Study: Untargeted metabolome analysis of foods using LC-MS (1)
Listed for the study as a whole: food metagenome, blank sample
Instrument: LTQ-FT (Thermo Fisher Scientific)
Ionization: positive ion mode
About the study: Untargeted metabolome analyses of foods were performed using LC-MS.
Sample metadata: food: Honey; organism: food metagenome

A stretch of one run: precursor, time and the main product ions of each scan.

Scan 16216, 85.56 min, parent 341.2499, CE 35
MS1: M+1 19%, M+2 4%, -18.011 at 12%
(323.241,999)

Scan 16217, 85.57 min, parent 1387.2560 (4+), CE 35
(1865.144,321);(1906.732,415);(1952.601,293);(1956.624,166);(1960.353,999);(1964.656,321);(1972.425,278);(1976.334,646);(1981.731,459);(1985.278,439);(1988.951,623);(1991.993,473);(1996.822,762);(1999.971,186)

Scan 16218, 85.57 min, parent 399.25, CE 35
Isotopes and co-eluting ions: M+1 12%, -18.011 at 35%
(241.162,140);(255.319,204);(269.332,156);(271.245,171);(282.029,115);(283.089,185);(285.204,116);(297.176,131);(311.194,371);(327.197,70);(328.248,72);(363.444,179);(381.287,999);(382.108,117)

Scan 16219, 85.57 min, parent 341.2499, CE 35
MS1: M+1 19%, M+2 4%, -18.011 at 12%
(307.111,95);(325.230,999)

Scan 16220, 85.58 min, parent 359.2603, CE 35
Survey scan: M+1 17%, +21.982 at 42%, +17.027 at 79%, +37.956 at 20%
(247.190,52);(251.200,142);(265.259,75);(323.300,44);(341.194,999)

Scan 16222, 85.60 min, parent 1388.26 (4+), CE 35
(1793.466,225);(1871.253,226);(1879.592,347);(1889.930,205);(1915.021,421);(1938.071,429);(1943.074,213);(1963.176,808);(1980.609,600);(1981.857,727);(1987.391,233);(1990.753,203);(1994.090,372);(1996.188,999)

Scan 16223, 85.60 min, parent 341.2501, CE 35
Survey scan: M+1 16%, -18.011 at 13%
(245.162,41);(247.185,63);(305.357,45);(323.365,999)

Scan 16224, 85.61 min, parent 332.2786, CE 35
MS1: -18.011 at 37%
(123.109,197);(145.136,113);(148.959,198);(155.111,184);(167.032,415);(227.244,146);(229.232,129);(234.213,141);(239.286,451);(254.104,113);(261.206,298);(282.866,126);(314.211,999);(315.289,302)

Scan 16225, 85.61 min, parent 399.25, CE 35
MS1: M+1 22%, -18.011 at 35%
(124.916,68);(227.201,137);(241.208,118);(254.202,93);(255.233,89);(269.216,235);(283.199,299);(297.272,301);(299.325,73);(311.302,210);(313.290,103);(325.010,95);(363.274,176);(381.342,999)

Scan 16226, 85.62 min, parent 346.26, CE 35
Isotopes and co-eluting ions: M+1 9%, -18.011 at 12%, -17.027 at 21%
(132.989,137);(141.135,120);(183.036,251);(209.214,215);(225.237,169);(235.264,190);(252.940,110);(279.204,658);(293.281,342);(310.306,271);(311.298,192);(315.147,246);(328.252,999);(329.090,127)

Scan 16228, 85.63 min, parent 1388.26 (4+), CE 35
(1805.379,176);(1813.155,574);(1849.044,205);(1861.110,332);(1903.248,999);(1949.623,252);(1950.562,471);(1952.048,994);(1954.667,501);(1955.581,933);(1963.756,229);(1982.259,616);(1986.004,276);(1993.228,233)

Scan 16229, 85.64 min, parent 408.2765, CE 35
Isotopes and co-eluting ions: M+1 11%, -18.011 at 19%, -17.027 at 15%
(157.100,126);(208.981,160);(263.304,283);(265.095,451);(298.074,119);(303.008,112);(303.803,98);(315.908,216);(323.390,109);(337.242,317);(341.254,745);(372.835,187);(390.115,999);(390.909,606)

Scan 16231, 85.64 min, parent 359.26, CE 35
(251.204,157);(265.324,92);(341.294,999)

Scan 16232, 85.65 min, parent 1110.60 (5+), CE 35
(1092.147,85);(1223.860,56);(1840.401,106);(1879.469,259);(1935.824,42);(1955.122,66);(1978.350,45);(1979.018,999);(1980.381,44);(1987.921,66);(1996.764,212);(1999.951,111)

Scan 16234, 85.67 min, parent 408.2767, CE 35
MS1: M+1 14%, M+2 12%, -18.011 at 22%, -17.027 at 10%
(147.031,256);(224.261,211);(255.180,152);(265.206,419);(286.793,260);(292.908,235);(299.121,384);(318.978,208);(339.329,164);(341.421,999);(354.915,675);(364.232,156);(372.711,267);(399.091,347)

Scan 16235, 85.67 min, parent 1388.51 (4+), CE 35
(1860.216,353);(1864.548,252);(1877.327,293);(1901.013,842);(1907.451,288);(1942.312,221);(1958.259,415);(1977.214,156);(1984.124,888);(1985.115,473);(1987.465,513);(1989.137,611);(1995.053,163);(1998.358,999)

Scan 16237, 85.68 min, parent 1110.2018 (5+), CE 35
(1088.735,171);(1092.209,130);(1899.771,46);(1934.677,105);(1939.335,74);(1940.676,81);(1955.606,119);(1979.348,123);(1981.514,85);(1982.252,74);(1983.352,452);(1984.801,519);(1991.690,999);(1995.139,77)

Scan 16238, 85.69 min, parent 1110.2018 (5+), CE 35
(1803.923,104);(1891.273,84);(1906.957,81);(1942.391,105);(1949.408,95);(1961.835,423);(1963.762,145);(1965.050,188);(1970.392,136);(1977.846,217);(1980.632,117);(1989.867,736);(1993.097,999);(1996.047,115)

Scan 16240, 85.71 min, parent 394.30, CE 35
(189.116,259);(252.120,132);(282.110,359);(294.266,129);(316.366,190);(322.987,212);(332.343,149);(334.276,118);(335.855,141);(341.416,472);(349.341,168);(359.063,121);(376.061,999);(377.060,445)

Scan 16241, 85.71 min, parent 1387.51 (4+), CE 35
(1794.180,200);(1867.022,511);(1919.352,296);(1949.040,172);(1952.824,110);(1966.998,88);(1967.869,185);(1971.374,999);(1980.952,127);(1988.450,301);(1989.585,290);(1992.795,222);(1996.415,151);(1998.673,184)

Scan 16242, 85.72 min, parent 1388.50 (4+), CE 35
(1881.528,155);(1908.490,350);(1918.496,999);(1922.484,114);(1962.035,773);(1964.968,166);(1966.536,420);(1972.415,592);(1978.002,255);(1988.988,489);(1990.496,171);(1992.506,305);(1995.391,121);(1996.434,198)

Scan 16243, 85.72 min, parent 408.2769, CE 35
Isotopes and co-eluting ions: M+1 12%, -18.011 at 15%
(123.040,72);(185.153,133);(271.198,91);(289.051,67);(297.212,88);(323.282,554);(341.243,495);(342.967,110);(355.122,173);(359.168,91);(372.322,118);(373.388,97);(390.264,999);(391.060,381)

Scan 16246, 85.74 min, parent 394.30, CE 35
(135.118,178);(188.954,135);(227.111,242);(291.884,146);(332.283,325);(340.812,404);(345.185,232);(350.191,154);(352.914,515);(358.220,227);(362.961,228);(364.092,250);(376.271,999);(377.196,441)

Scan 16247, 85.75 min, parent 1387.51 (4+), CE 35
(1832.840,135);(1860.525,237);(1924.520,999);(1944.302,96);(1944.992,66);(1968.178,394);(1978.031,639);(1980.523,415);(1981.868,132);(1989.647,94);(1993.216,90);(1995.113,487);(1996.879,508);(1999.328,63)

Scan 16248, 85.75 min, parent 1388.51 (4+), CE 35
(1800.324,328);(1863.449,341);(1896.042,457);(1930.573,255);(1949.479,249);(1950.202,198);(1961.017,160);(1962.539,368);(1983.747,204);(1987.167,402);(1994.005,999);(1995.762,157);(1998.175,279);(1999.662,196)

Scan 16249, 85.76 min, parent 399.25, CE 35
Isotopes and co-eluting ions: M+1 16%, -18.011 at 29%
(211.062,96);(241.217,116);(253.055,157);(255.242,150);(257.118,116);(277.257,269);(278.985,81);(283.142,201);(297.360,100);(311.313,89);(327.119,100);(353.337,97);(363.272,137);(381.180,999)

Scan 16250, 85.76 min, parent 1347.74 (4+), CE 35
(1878.396,138);(1880.287,999);(1906.811,138);(1921.174,135);(1921.778,140);(1931.591,458);(1933.296,228);(1941.337,269);(1951.209,607);(1958.700,165);(1960.617,158);(1977.447,221);(1990.177,470);(1998.821,637)

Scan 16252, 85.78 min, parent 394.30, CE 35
(192.139,243);(193.205,115);(198.106,214);(240.238,222);(242.927,295);(257.241,120);(263.261,134);(304.370,154);(341.301,999);(367.216,127);(371.251,241);(375.716,183);(376.362,548);(385.196,232)

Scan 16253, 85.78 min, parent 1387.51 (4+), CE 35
(1867.332,141);(1905.484,142);(1915.689,216);(1943.360,270);(1947.196,270);(1950.994,130);(1965.034,136);(1974.884,473);(1977.672,417);(1978.836,187);(1981.218,209);(1984.542,999);(1989.791,142);(1998.912,864)

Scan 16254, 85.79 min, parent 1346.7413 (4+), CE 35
(1880.502,240);(1895.149,101);(1924.997,283);(1965.959,180);(1979.291,560);(1987.498,201);(1992.890,338);(1994.942,139);(1997.061,999);(1997.905,68)

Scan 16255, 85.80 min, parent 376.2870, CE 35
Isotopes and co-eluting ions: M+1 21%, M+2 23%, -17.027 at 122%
(178.074,51);(179.131,53);(180.038,52);(196.976,48);(215.051,67);(267.331,57);(294.133,45);(310.150,57);(322.910,44);(327.211,109);(341.175,999);(344.993,67);(358.282,374);(359.213,454)

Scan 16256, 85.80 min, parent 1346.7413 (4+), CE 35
(1864.701,460);(1899.245,259);(1919.343,318);(1920.531,752);(1925.866,261);(1958.887,430);(1959.953,999);(1962.241,682);(1963.087,427);(1974.559,292);(1976.051,703);(1977.716,502);(1991.934,653);(1995.608,520)

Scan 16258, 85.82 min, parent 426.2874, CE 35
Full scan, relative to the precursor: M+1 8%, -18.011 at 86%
(149.168,87);(242.166,146);(254.260,269);(255.947,75);(281.343,121);(299.095,150);(299.911,88);(305.005,113);(323.058,77);(369.425,110);(376.968,73);(381.005,303);(407.899,999);(408.669,573)

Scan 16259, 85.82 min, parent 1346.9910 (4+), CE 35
(1778.171,158);(1890.347,163);(1903.704,391);(1915.789,649);(1921.555,455);(1923.008,480);(1944.022,294);(1948.732,961);(1964.304,350);(1969.324,410);(1970.397,236);(1979.153,220);(1992.107,999);(1993.856,619)

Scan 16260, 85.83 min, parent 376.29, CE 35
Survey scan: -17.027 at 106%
(127.080,85);(255.013,58);(286.734,64);(313.339,67);(327.188,183);(334.897,60);(341.284,999);(345.008,56);(346.007,64);(358.088,388);(359.093,323)

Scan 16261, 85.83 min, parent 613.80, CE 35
(266.961,126);(281.057,227);(333.201,175);(357.094,260);(411.204,138);(454.121,225);(478.035,173);(540.122,128);(546.502,265);(552.173,196);(578.359,276);(595.951,999);(597.245,123);(604.566,235)

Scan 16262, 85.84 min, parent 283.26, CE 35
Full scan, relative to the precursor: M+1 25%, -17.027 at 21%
(95.110,105);(96.999,45);(135.102,85);(141.139,56);(179.206,57);(189.152,77);(205.053,68);(224.959,160);(247.264,337);(260.156,44);(265.160,999);(274.882,131)

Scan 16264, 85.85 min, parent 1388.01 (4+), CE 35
(1961.906,80);(1963.055,216);(1971.339,48);(1983.878,999);(1985.497,136);(1987.698,42);(1991.822,253);(1996.344,42);(1997.990,205)

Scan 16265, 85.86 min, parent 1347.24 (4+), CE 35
(1877.676,53);(1879.773,65);(1889.024,60);(1898.724,999);(1922.509,272);(1952.082,58);(1961.579,367);(1964.694,303);(1967.333,86);(1971.409,633);(1976.637,132);(1985.329,280);(1986.299,73);(1988.164,124)

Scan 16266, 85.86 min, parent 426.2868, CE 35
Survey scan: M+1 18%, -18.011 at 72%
(159.200,289);(207.969,149);(281.071,256);(385.280,445);(406.704,140);(408.242,999);(409.828,203);(411.313,372)

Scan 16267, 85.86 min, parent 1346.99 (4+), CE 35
(1786.573,311);(1912.158,868);(1919.550,186);(1931.382,357);(1949.315,274);(1958.858,999);(1965.250,331);(1974.870,453);(1983.523,160);(1989.530,149);(1992.557,613);(1993.861,297);(1995.432,200);(1996.549,447)

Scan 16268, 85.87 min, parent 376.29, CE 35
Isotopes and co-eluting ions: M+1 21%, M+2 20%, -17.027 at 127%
(163.199,49);(172.944,65);(341.178,999);(358.122,440);(358.933,406)

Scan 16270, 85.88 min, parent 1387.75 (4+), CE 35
(1890.583,286);(1903.956,61);(1935.358,65);(1936.705,72);(1944.307,877);(1959.463,57);(1962.457,50);(1974.190,999);(1978.155,124);(1990.523,530);(1995.300,78)

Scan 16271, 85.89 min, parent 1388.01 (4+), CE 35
(1820.566,209);(1894.264,172);(1903.486,999);(1906.123,160);(1927.913,303);(1931.160,254);(1940.678,149);(1954.419,245);(1958.275,335);(1991.657,170);(1993.555,218);(1997.473,264);(1998.358,230);(1999.792,153)

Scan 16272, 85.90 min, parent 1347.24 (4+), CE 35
(1863.295,79);(1869.066,114);(1938.032,53);(1946.922,999);(1960.443,164);(1963.095,113);(1968.104,180);(1970.605,53);(1972.159,65);(1975.554,140);(1977.056,239);(1981.945,48);(1994.143,226);(1999.076,63)

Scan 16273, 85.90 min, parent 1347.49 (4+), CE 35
(1869.621,544);(1881.530,195);(1891.072,906);(1901.288,196);(1921.274,409);(1959.097,276);(1965.915,186);(1969.085,593);(1976.138,962);(1978.478,195);(1986.901,999);(1989.229,259);(1994.417,748);(1997.354,198)

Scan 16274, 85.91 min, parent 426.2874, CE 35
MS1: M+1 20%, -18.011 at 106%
(187.933,91);(240.972,58);(253.210,63);(277.983,90);(312.089,66);(315.104,80);(336.112,158);(354.171,55);(364.927,66);(380.343,182);(385.415,66);(395.176,61);(408.282,999);(409.305,92)

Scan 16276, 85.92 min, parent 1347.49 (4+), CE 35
(1895.656,437);(1945.432,127);(1949.528,95);(1953.381,178);(1954.169,245);(1956.034,999);(1960.267,273);(1962.699,105);(1971.572,83);(1972.872,109);(1990.666,209);(1991.976,320);(1994.424,71);(1996.740,535)

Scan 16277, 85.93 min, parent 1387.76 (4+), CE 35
(1852.329,126);(1908.319,755);(1927.129,999);(1929.052,742);(1933.480,115);(1938.188,103);(1940.268,125);(1960.836,841);(1961.593,217);(1966.872,101);(1968.977,90);(1971.466,200);(1974.810,105);(1995.222,153)

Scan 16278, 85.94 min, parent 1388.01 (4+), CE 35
(1849.687,70);(1855.961,104);(1919.655,444);(1926.817,100);(1931.356,64);(1937.955,93);(1939.199,76);(1986.976,79);(1990.211,56);(1993.531,55);(1994.561,57);(1995.933,999);(1997.540,156);(1999.236,72)

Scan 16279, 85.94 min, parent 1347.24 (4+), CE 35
(1843.872,161);(1915.853,672);(1942.223,165);(1945.000,463);(1956.171,278);(1971.159,848);(1972.927,369);(1973.678,214);(1980.690,135);(1982.211,999);(1982.936,192);(1983.846,678);(1992.120,183);(1994.205,147)

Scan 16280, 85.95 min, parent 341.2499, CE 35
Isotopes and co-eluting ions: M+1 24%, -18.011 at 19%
(307.291,70);(325.223,999)

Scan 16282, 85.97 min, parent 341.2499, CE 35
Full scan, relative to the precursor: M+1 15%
(245.169,53);(247.223,66);(323.283,999)

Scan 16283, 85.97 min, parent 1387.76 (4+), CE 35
(1892.668,236);(1894.755,452);(1915.948,324);(1922.112,273);(1948.973,294);(1953.348,320);(1960.527,344);(1978.020,999);(1979.499,532);(1982.616,269);(1983.776,176);(1985.203,176);(1989.337,266);(1994.693,537)

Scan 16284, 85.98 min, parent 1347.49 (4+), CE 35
(1775.699,148);(1904.277,173);(1939.070,190);(1941.620,676);(1944.495,181);(1948.057,673);(1952.023,229);(1955.094,999);(1965.399,900);(1972.779,246);(1985.023,346);(1985.677,113);(1995.040,126);(1996.617,194)

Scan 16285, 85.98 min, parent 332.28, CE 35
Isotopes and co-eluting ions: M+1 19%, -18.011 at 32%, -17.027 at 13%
(150.896,189);(205.962,120);(208.022,195);(209.237,203);(227.269,175);(261.211,197);(279.253,534);(283.169,267);(298.282,138);(300.962,485);(304.091,165);(314.207,999);(314.976,516);(323.862,133)

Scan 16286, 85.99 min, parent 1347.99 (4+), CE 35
(1845.255,206);(1910.459,322);(1927.112,328);(1927.980,209);(1938.566,192);(1964.952,364);(1969.084,288);(1971.664,637);(1973.371,338);(1976.038,208);(1976.771,966);(1978.169,999);(1990.549,400);(1995.841,245)

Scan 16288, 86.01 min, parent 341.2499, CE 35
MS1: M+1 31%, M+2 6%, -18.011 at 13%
(134.997,53);(247.230,78);(323.292,999)

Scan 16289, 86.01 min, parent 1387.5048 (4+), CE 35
(1795.675,612);(1840.743,250);(1851.059,147);(1897.496,81);(1909.040,73);(1956.102,93);(1968.351,999);(1969.300,558);(1974.268,390);(1975.011,97);(1980.100,76);(1986.362,84);(1988.951,93);(1990.906,75)

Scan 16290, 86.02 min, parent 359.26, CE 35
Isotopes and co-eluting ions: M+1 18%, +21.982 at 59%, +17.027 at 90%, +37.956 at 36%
(247.246,47);(265.295,114);(323.277,43);(341.348,999)

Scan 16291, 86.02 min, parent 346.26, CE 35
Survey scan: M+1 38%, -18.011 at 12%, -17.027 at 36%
(161.179,136);(168.903,241);(181.213,166);(185.105,152);(211.030,215);(227.160,174);(261.259,148);(279.250,423);(293.294,432);(297.292,125);(310.220,384);(311.026,210);(328.228,999);(329.201,349)

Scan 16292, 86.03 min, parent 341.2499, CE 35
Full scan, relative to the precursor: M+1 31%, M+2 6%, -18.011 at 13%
(301.362,44);(307.242,101);(325.268,999)

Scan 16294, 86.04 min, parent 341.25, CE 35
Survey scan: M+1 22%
(135.035,42);(247.278,70);(323.270,999)

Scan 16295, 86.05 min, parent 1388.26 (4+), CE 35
(1832.783,110);(1917.962,140);(1923.387,66);(1939.284,362);(1951.368,67);(1962.432,59);(1964.512,73);(1966.978,103);(1970.045,341);(1976.430,163);(1984.632,999);(1990.197,74);(1992.065,54);(1994.111,603)

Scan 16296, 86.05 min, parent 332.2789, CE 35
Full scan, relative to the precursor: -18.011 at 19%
(140.821,145);(149.113,420);(169.187,159);(181.148,219);(186.205,153);(209.166,139);(219.088,153);(220.111,134);(237.206,158);(261.202,262);(283.355,144);(296.985,187);(314.021,999);(315.083,318)

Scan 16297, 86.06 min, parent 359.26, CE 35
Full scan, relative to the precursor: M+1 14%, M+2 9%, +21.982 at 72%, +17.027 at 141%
(265.278,124);(315.382,66);(323.273,66);(341.254,999);(344.261,52)

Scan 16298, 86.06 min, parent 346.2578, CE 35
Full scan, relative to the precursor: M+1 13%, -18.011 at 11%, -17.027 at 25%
(134.995,175);(169.002,265);(177.083,181);(181.078,257);(183.157,217);(235.129,257);(241.304,163);(279.138,999);(281.243,173);(293.202,338);(311.147,164);(321.682,203);(328.149,773);(328.999,914)

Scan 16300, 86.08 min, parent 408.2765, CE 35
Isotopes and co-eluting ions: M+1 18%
(122.932,128);(134.864,113);(210.863,151);(225.247,150);(265.118,267);(271.316,200);(273.264,117);(341.364,306);(355.278,181);(367.241,157);(372.441,151);(374.179,134);(390.157,999);(391.381,222)

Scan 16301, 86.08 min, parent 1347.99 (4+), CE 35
(1901.273,523);(1927.552,698);(1941.450,340);(1947.460,243);(1957.786,266);(1958.876,308);(1965.644,918);(1978.120,459);(1981.274,216);(1987.315,347);(1995.196,999);(1996.089,183);(1998.265,165);(1999.853,214)

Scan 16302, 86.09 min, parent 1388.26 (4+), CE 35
(1823.827,58);(1887.417,63);(1893.122,169);(1906.875,80);(1907.768,538);(1921.486,999);(1940.905,78);(1945.850,131);(1953.540,50);(1955.444,550);(1994.084,317);(1998.135,88);(1999.151,220);(1999.778,107)

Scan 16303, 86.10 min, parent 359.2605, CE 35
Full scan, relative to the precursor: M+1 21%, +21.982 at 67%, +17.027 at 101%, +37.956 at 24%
(247.262,44);(251.220,283);(265.290,112);(341.266,999)

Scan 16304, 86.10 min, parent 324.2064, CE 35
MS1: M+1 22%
(268.231,999)

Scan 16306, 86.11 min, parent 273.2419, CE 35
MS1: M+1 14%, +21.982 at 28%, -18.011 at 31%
(146.942,196);(151.063,89);(183.130,90);(191.939,291);(199.102,134);(211.979,146);(214.982,106);(217.187,113);(227.081,167);(237.088,260);(255.169,999);(256.255,249);(263.263,99);(264.203,81)

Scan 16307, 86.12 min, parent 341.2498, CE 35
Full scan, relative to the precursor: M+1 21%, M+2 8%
(325.239,999)

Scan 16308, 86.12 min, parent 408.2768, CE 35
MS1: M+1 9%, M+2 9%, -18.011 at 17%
(155.067,137);(173.188,167);(187.238,168);(225.273,180);(231.220,199);(265.027,189);(323.211,201);(341.226,630);(355.258,328);(359.147,212);(362.259,332);(373.080,302);(390.394,999);(391.325,154)

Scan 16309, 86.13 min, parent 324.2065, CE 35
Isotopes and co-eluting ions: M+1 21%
(268.161,999)

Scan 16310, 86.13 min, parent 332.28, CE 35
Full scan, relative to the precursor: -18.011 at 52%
(98.910,197);(117.940,175);(149.040,240);(165.967,172);(182.971,258);(199.012,198);(208.982,292);(257.103,261);(279.254,947);(296.191,279);(297.110,486);(300.875,230);(314.215,999);(315.201,278)

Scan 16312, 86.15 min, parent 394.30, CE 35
(201.223,106);(214.871,78);(236.070,131);(243.091,149);(255.028,113);(268.126,78);(281.263,137);(285.160,195);(341.375,612);(344.945,191);(353.087,153);(376.319,999);(377.289,179);(382.455,189)

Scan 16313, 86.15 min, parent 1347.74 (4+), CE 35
(1945.330,55);(1948.962,53);(1960.467,75);(1975.875,56);(1991.593,106);(1997.906,999)

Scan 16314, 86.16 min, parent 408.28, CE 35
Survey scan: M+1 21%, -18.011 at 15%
(157.201,209);(176.894,266);(186.817,217);(204.104,203);(243.044,411);(273.235,480);(325.405,228);(341.227,402);(355.234,702);(358.848,211);(371.837,218);(372.879,194);(390.216,999);(391.237,725)

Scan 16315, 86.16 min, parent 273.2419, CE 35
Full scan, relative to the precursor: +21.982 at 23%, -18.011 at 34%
(94.986,356);(129.075,61);(144.920,418);(173.973,175);(177.178,161);(190.999,167);(194.906,93);(213.053,95);(216.992,109);(224.056,93);(226.928,72);(255.229,999);(256.240,706);(265.250,216)

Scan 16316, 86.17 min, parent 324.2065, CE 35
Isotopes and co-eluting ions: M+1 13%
(268.199,999)

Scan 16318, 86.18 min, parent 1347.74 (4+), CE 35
(1820.098,75);(1905.008,265);(1907.855,674);(1920.549,152);(1929.934,343);(1932.270,53);(1953.200,253);(1956.534,185);(1972.215,145);(1975.799,999);(1978.513,154);(1981.080,237);(1993.258,384);(1995.675,767)

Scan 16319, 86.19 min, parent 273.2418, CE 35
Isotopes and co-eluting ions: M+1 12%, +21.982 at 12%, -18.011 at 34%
(147.096,153);(161.023,131);(167.959,110);(191.237,145);(194.809,62);(203.158,95);(215.907,56);(224.252,57);(227.157,47);(232.004,61);(237.018,56);(245.239,177);(246.163,67);(255.026,999)

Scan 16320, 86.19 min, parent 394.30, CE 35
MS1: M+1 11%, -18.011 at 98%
(139.037,69);(187.130,82);(229.216,96);(241.028,89);(257.089,102);(281.124,80);(297.294,184);(301.298,62);(304.245,207);(308.068,226);(341.384,999);(344.311,59);(358.321,243);(376.377,62)

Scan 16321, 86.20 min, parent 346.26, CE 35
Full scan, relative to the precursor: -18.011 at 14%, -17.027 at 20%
(151.032,144);(177.144,134);(180.979,175);(199.147,109);(227.163,139);(233.107,192);(267.197,250);(279.233,296);(287.951,240);(300.180,92);(310.324,238);(311.224,94);(328.177,999);(328.809,156)

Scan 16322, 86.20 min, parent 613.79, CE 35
(211.021,136);(222.199,191);(294.814,200);(301.024,149);(307.108,471);(342.998,244);(357.090,192);(368.089,99);(369.421,166);(493.256,318);(496.692,332);(497.882,158);(595.729,999);(596.434,394)

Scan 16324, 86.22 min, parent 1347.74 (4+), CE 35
(1822.751,999);(1891.705,105);(1908.584,211);(1918.745,188);(1938.973,503);(1944.809,122);(1950.083,609);(1969.190,244);(1970.209,141);(1971.869,370);(1975.481,251);(1980.330,383);(1996.256,375);(1998.133,143)

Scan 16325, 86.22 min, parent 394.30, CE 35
(247.071,119);(262.090,127);(281.983,215);(299.947,160);(320.205,157);(323.143,479);(340.396,119);(341.198,131);(353.248,137);(358.104,109);(362.325,297);(363.973,205);(376.216,999);(377.065,140)

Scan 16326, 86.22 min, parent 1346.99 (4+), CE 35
(1903.535,106);(1935.542,235);(1948.488,999);(1953.142,331);(1960.409,155);(1963.297,188);(1972.509,173);(1973.403,334);(1979.605,240);(1980.470,240);(1981.619,138);(1986.103,869);(1987.170,966);(1992.356,329)

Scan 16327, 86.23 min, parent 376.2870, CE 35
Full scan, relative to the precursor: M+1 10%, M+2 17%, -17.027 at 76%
(178.978,69);(185.964,52);(274.177,50);(302.318,55);(315.917,135);(327.159,137);(332.290,182);(334.961,335);(341.257,999);(342.705,57);(345.213,94);(348.663,86);(358.334,465);(359.264,382)
